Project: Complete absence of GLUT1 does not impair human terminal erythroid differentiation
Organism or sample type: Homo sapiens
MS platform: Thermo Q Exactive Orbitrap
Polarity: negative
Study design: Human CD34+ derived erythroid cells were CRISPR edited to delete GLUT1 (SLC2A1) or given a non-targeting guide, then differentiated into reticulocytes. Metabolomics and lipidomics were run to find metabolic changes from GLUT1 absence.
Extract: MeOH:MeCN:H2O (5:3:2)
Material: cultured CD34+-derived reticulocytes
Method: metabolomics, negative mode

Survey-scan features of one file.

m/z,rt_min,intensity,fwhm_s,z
106.0396,1.27,5.2e3,9,-
239.0771,1.27,2.3e3,29,-
171.0652,1.27,1.9e3,9,-
432.8155,1.27,1.9e3,5,-
212.9784,1.27,1.7e3,4,-
110.0345,1.27,1.4e3,3,-
527.9702,1.27,1.3e3,5,-
137.0231,1.28,2.9e4,8,-
101.0593,1.28,2.0e4,6,-
118.9648,1.28,9.8e3,23,-
68.0126,1.28,6.3e3,14,-
220.9130,1.28,3.1e3,44,-
228.9638,1.28,3.1e3,27,-
291.9432,1.28,2.1e3,9,-
197.0035,1.28,2.0e3,9,-
132.9445,1.28,1.5e3,4,-
125.0958,1.28,1.4e3,4,-
147.0268,1.28,1.4e3,7,-
183.1017,1.29,2.4e3,6,-
244.9630,1.29,2.1e3,17,-
110.8975,1.29,2.1e3,9,-
99.0072,1.29,2.0e3,10,-
174.9459,1.29,1.9e3,23,-
162.9301,1.29,1.8e3,14,-
83.0486,1.29,1.4e3,4,-
212.8735,1.29,1.3e3,4,-
118.9253,1.29,4.7e3,5,-
85.0027,1.29,1.9e3,8,-
641.1266,1.29,1.6e3,15,-
228.0298,1.29,1.4e3,14,-
114.0546,1.30,1.6e3,8,-
130.0495,1.30,1.6e3,8,-
184.9372,1.30,1.5e3,12,-
314.9687,1.30,1.4e3,4,-
241.0623,1.30,1.3e3,6,-
803.1057,1.31,1.8e3,13,-
463.1136,1.32,2.0e3,14,-
125.0230,1.32,1.7e3,6,-
324.9141,1.32,1.5e3,5,-
99.0071,1.32,1.5e3,3,-
116.0702,1.32,1.4e3,11,-
122.0233,1.33,5.0e3,7,-
146.9955,1.33,2.2e3,21,-
392.8803,1.33,1.6e3,4,-
278.9026,1.33,1.5e3,5,-
684.1730,1.33,1.5e3,4,-
178.8578,1.33,1.4e3,9,-
284.2674,1.34,1.9e3,31,-
296.9514,1.34,1.7e3,7,-
240.9454,1.35,1.7e3,4,-
747.1374,1.35,1.3e3,9,-
186.0631,1.35,1.9e3,5,-
72.9681,1.35,1.7e3,7,-
149.0232,1.35,1.7e3,5,-
164.9770,1.35,1.4e3,16,-
294.9039,1.35,1.4e3,5,-
212.9859,1.35,1.4e3,7,-
346.0556,1.35,1.2e3,5,-
114.9326,1.36,1.3e4,6,-
74.9920,1.36,3.0e3,11,-
159.9380,1.36,1.7e3,12,-
449.0431,1.36,1.6e3,11,-
527.9694,1.36,1.3e3,4,-
152.9700,1.36,1.3e3,4,-
159.8927,1.37,9.4e3,52,-
124.0390,1.37,2.7e3,7,-
234.8718,1.37,2.7e3,23,-
93.0330,1.37,2.5e3,6,-
141.0180,1.37,2.1e3,7,-
92.9998,1.37,1.6e3,4,-
230.0454,1.37,1.5e3,6,-
668.1421,1.37,1.4e3,3,-
187.0966,1.38,8.0e3,7,-
186.1126,1.38,3.5e3,5,-
176.9350,1.38,2.1e3,15,-
150.8883,1.39,1.0e4,5,-
173.9564,1.39,1.8e3,13,-
112.0025,1.39,1.7e3,18,-
656.1600,1.39,1.7e3,13,-
199.0967,1.39,1.5e3,4,-
206.9486,1.39,1.3e3,18,-
137.0231,1.40,3.6e4,6,1
236.8700,1.40,2.2e3,19,-
351.2028,1.40,1.3e3,8,-
132.9450,1.41,1.8e3,6,-
99.0072,1.41,1.6e3,6,-
83.0486,1.41,2.4e3,4,-
667.1413,1.42,2.2e3,28,-
266.9410,1.42,1.9e3,25,-
236.8610,1.43,1.7e3,11,-
153.0909,1.44,1.9e3,6,-
108.9000,1.44,1.8e3,6,-
338.9299,1.44,1.5e3,10,-
366.8440,1.44,1.3e3,3,-
240.9452,1.45,1.7e3,11,-
316.8898,1.45,1.5e3,6,-
236.8869,1.45,1.5e3,9,-
96.9759,1.46,2.3e3,10,-
115.0498,1.46,1.8e3,21,-
136.8903,1.47,4.8e4,27,-
135.8934,1.47,1.7e4,27,-
151.0388,1.47,6.5e3,38,-
164.8943,1.47,5.8e3,48,-
238.8697,1.47,3.1e3,33,-
236.9918,1.47,2.9e3,16,-
161.0992,1.47,2.8e3,11,-
192.9575,1.47,2.5e3,8,-
310.9350,1.47,2.3e3,9,-
180.9571,1.47,2.1e3,20,-
177.8589,1.47,1.9e3,4,-
191.0188,1.47,1.8e3,20,-
747.1367,1.47,1.7e3,4,-
118.0396,1.47,1.6e3,3,-
196.9426,1.47,1.6e3,6,-
198.9701,1.47,1.5e3,4,-
131.0812,1.47,1.4e3,5,-
200.1729,1.47,1.4e3,6,-
149.9356,1.47,1.2e3,7,-
114.9326,1.47,1.4e4,10,-
118.9648,1.47,1.1e4,16,-
132.9805,1.47,1.0e4,17,-
96.9585,1.47,9.7e3,13,-
90.9698,1.47,8.1e3,29,-
158.8920,1.47,5.9e3,47,-
95.9786,1.47,3.4e3,24,-
111.0073,1.47,2.8e3,13,-
155.0005,1.47,2.4e3,36,-
113.0593,1.47,1.8e3,17,-
286.9737,1.47,1.6e3,12,-
91.0276,1.47,1.6e3,3,-
91.0204,1.48,9.5e3,18,-
118.9253,1.48,5.1e3,12,-
74.9921,1.48,3.9e3,5,-
150.9463,1.48,3.0e3,41,-
92.0238,1.48,3.0e3,4,-
118.9300,1.48,2.0e3,13,-
239.8708,1.48,1.9e3,25,-
132.9433,1.48,1.9e3,22,-
198.9532,1.48,1.7e3,13,-
334.8962,1.48,1.7e3,13,-
199.0968,1.48,1.4e3,4,-
305.1972,1.48,1.4e3,6,-
248.9134,1.49,1.8e3,3,-
805.1042,1.49,1.6e3,11,-
263.1034,1.49,1.3e3,4,-
294.9036,1.49,1.2e3,3,-
242.8725,1.50,2.3e3,19,-
250.1446,1.50,1.5e3,9,-
180.9389,1.50,1.3e3,5,-
195.9049,1.51,5.6e3,13,-
114.9872,1.51,3.6e3,10,-
449.0430,1.51,2.5e3,11,-
210.9209,1.52,2.5e3,18,-
210.9580,1.52,2.2e3,20,-
304.9642,1.52,2.1e3,27,-
134.0234,1.52,1.9e3,5,-
288.9317,1.52,1.5e3,8,-
126.0546,1.52,1.5e3,5,-
117.0029,1.52,6.7e3,27,-
74.9920,1.52,3.2e3,3,-
208.0608,1.52,2.3e3,5,-
194.9808,1.52,1.9e3,13,-
138.8887,1.52,1.8e3,15,-
316.8899,1.52,1.6e3,4,-
150.9368,1.52,1.4e3,6,-
187.1330,1.52,1.4e3,11,-
144.1098,1.52,1.4e3,9,-
152.0341,1.52,1.3e3,3,-
156.9420,1.53,2.7e3,26,-
200.9685,1.53,1.9e3,17,-
671.0992,1.53,1.9e3,11,-
127.0499,1.53,1.3e3,4,-
108.9360,1.54,2.1e3,12,-
198.8915,1.54,1.6e3,10,-
209.9608,1.55,1.7e3,12,-
114.0546,1.55,1.5e3,5,-
672.1003,1.55,1.4e3,6,-
176.9593,1.56,1.4e3,13,-
132.8988,1.57,7.9e3,32,-
137.8905,1.57,5.3e3,24,-
118.8983,1.57,4.1e3,15,-
118.0396,1.57,1.7e3,7,-
225.1855,1.57,1.4e3,6,-
102.9872,1.58,6.4e3,15,-
240.0634,1.58,2.8e3,5,-
508.1216,1.58,2.0e3,13,-
118.9310,1.58,1.8e3,7,-
161.0114,1.58,1.5e3,6,-
224.0318,1.58,1.9e3,12,-
747.1373,1.58,1.7e3,3,-
140.9643,1.58,1.4e3,4,-
656.1600,1.58,1.4e3,7,-
99.0436,1.58,1.3e3,8,-
74.9922,1.59,4.2e3,8,-
140.9847,1.59,2.2e3,13,-
168.9097,1.59,2.0e3,15,-
445.0844,1.59,2.0e3,21,-
113.0705,1.59,1.9e3,3,-
82.0282,1.60,2.0e3,16,-
96.9205,1.60,1.6e3,19,-
